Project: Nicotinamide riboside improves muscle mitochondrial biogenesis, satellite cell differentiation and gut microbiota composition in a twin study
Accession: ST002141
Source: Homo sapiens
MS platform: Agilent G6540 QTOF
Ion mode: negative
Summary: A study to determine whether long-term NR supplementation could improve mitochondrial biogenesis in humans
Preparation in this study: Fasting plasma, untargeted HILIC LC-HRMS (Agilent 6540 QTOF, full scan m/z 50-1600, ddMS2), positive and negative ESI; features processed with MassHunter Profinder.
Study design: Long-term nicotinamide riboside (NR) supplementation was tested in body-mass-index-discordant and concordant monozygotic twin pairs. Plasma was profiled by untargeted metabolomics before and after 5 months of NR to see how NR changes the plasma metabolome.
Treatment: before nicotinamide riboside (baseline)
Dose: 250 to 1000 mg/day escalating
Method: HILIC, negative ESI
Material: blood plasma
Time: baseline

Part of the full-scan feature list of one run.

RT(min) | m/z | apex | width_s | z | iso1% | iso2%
7.87 | 456.992 | 8.4e2 | 8 | - | - | -
7.88 | 667.007 | 8.9e2 | 12 | - | - | -
7.88 | 322.992 | 8.3e2 | 32 | - | - | -
7.88 | 352.993 | 8.1e2 | 12 | - | - | -
7.89 | 356.999 | 9.6e2 | 8 | - | - | -
7.89 | 336.990 | 9.5e2 | 15 | - | - | -
7.89 | 490.996 | 9.0e2 | 16 | - | - | -
7.89 | 537.000 | 8.5e2 | 28 | - | - | -
7.89 | 386.992 | 8.3e2 | 8 | - | - | -
7.91 | 336.859 | 1.0e3 | 4 | - | - | -
7.94 | 432.993 | 1.1e3 | 7 | - | - | -
7.94 | 468.994 | 9.1e2 | 19 | - | - | -
7.94 | 474.986 | 8.4e2 | 4 | - | - | -
7.96 | 400.989 | 9.2e2 | 12 | - | - | -
7.96 | 564.996 | 9.0e2 | 30 | - | - | -
7.96 | 572.998 | 8.9e2 | 30 | - | - | -
7.96 | 360.992 | 8.6e2 | 6 | - | - | -
7.96 | 700.995 | 8.4e2 | 4 | - | - | -
7.97 | 408.993 | 1.1e3 | 56 | - | - | -
7.97 | 434.995 | 8.8e2 | 7 | - | - | -
7.97 | 494.987 | 8.7e2 | 9 | - | - | -
7.97 | 422.997 | 8.4e2 | 10 | - | - | -
7.97 | 244.986 | 8.2e2 | 6 | - | - | -
7.98 | 314.990 | 1.1e3 | 6 | - | - | -
7.98 | 450.993 | 9.3e2 | 10 | - | - | -
7.98 | 440.997 | 9.1e2 | 24 | - | - | -
7.98 | 438.995 | 8.6e2 | 20 | - | - | -
7.98 | 465.000 | 8.3e2 | 9 | - | - | -
7.99 | 488.994 | 9.5e2 | 15 | - | - | -
7.99 | 602.995 | 8.5e2 | 14 | - | - | -
8.00 | 496.997 | 1.2e3 | 10 | - | - | -
8.00 | 614.999 | 9.2e2 | 24 | - | - | -
8.01 | 656.993 | 1.1e3 | 12 | - | - | -
8.01 | 452.994 | 8.5e2 | 21 | - | - | -
8.01 | 458.994 | 8.3e2 | 9 | - | - | -
8.02 | 344.989 | 1.0e3 | 24 | - | - | -
8.02 | 376.992 | 9.4e2 | 11 | - | - | -
8.02 | 432.999 | 8.9e2 | 4 | - | - | -
8.02 | 548.997 | 8.7e2 | 11 | - | - | -
8.02 | 472.998 | 8.1e2 | 16 | - | - | -
8.03 | 294.985 | 1.1e3 | 23 | - | - | -
8.03 | 308.997 | 9.6e2 | 15 | - | - | -
8.03 | 412.991 | 9.6e2 | 6 | - | - | -
8.03 | 230.989 | 9.4e2 | 23 | - | - | -
8.03 | 485.002 | 8.6e2 | 4 | - | - | -
8.03 | 426.991 | 8.3e2 | 20 | - | - | -
8.04 | 338.995 | 1.0e3 | 4 | - | - | -
8.04 | 414.995 | 8.9e2 | 21 | - | - | -
8.04 | 418.993 | 8.2e2 | 9 | - | - | -
8.04 | 420.993 | 8.2e2 | 7 | - | - | -
8.04 | 424.997 | 8.1e2 | 13 | - | - | -
8.06 | 244.990 | 1.1e3 | 6 | - | - | -
8.06 | 346.995 | 8.4e2 | 7 | - | - | -
8.06 | 764.997 | 8.1e2 | 9 | - | - | -
8.07 | 318.987 | 1.1e3 | 31 | - | - | -
8.08 | 314.990 | 8.5e2 | 15 | - | - | -
8.10 | 356.993 | 9.3e2 | 17 | - | - | -
8.10 | 540.991 | 8.3e2 | 36 | - | - | -
8.11 | 134.865 | 9.6e2 | 8 | - | - | -
8.11 | 264.990 | 9.3e2 | 7 | - | - | -
8.11 | 668.789 | 9.3e2 | 4 | - | - | -
8.14 | 372.903 | 9.7e2 | 9 | - | - | -
8.15 | 300.996 | 9.0e2 | 13 | - | - | -
8.15 | 410.992 | 8.1e2 | 12 | - | - | -
8.16 | 300.992 | 1.1e3 | 22 | - | - | -
8.17 | 132.868 | 1.1e3 | 10 | - | - | -
8.17 | 186.104 | 9.6e2 | 6 | - | - | -
8.18 | 522.991 | 8.5e2 | 3 | - | - | -
8.19 | 160.842 | 8.6e2 | 14 | - | - | -
8.22 | 550.997 | 8.1e2 | 11 | - | - | -
8.23 | 244.987 | 1.0e3 | 6 | - | - | -
8.25 | 473.003 | 1.2e3 | 2 | - | - | -
8.27 | 368.986 | 9.9e2 | 4 | - | - | -
8.27 | 454.996 | 8.9e2 | 4 | - | - | -
8.27 | 465.000 | 8.2e2 | 15 | - | - | -
8.27 | 747.005 | 8.2e2 | 6 | - | - | -
8.31 | 356.998 | 9.5e2 | 11 | - | - | -
8.31 | 350.994 | 9.1e2 | 32 | - | - | -
8.32 | 717.006 | 8.3e2 | 17 | - | - | -
8.34 | 308.998 | 1.0e3 | 46 | - | - | -
8.34 | 376.988 | 9.4e2 | 6 | - | - | -
8.34 | 276.995 | 8.9e2 | 4 | - | - | -
8.36 | 406.992 | 9.1e2 | 9 | - | - | -
8.36 | 344.989 | 8.2e2 | 10 | - | - | -
8.37 | 517.000 | 8.6e2 | 7 | - | - | -
8.37 | 368.988 | 8.5e2 | 7 | - | - | -
8.38 | 376.979 | 9.1e2 | 4 | - | - | -
8.38 | 485.000 | 9.0e2 | 18 | - | - | -
8.38 | 324.990 | 8.1e2 | 12 | - | - | -
8.39 | 454.993 | 9.9e2 | 6 | - | - | -
8.39 | 452.999 | 8.5e2 | 13 | - | - | -
8.39 | 422.998 | 8.1e2 | 17 | - | - | -
8.40 | 318.987 | 1.0e3 | 13 | - | - | -
8.42 | 296.994 | 9.0e2 | 4 | - | - | -
8.43 | 432.992 | 8.8e2 | 5 | - | - | -
8.44 | 332.995 | 8.5e2 | 9 | - | - | -
8.46 | 466.994 | 9.1e2 | 13 | - | - | -
8.47 | 540.998 | 8.1e2 | 21 | - | - | -
8.49 | 374.991 | 1.1e3 | 32 | - | - | -
8.49 | 390.999 | 9.9e2 | 27 | - | - | -
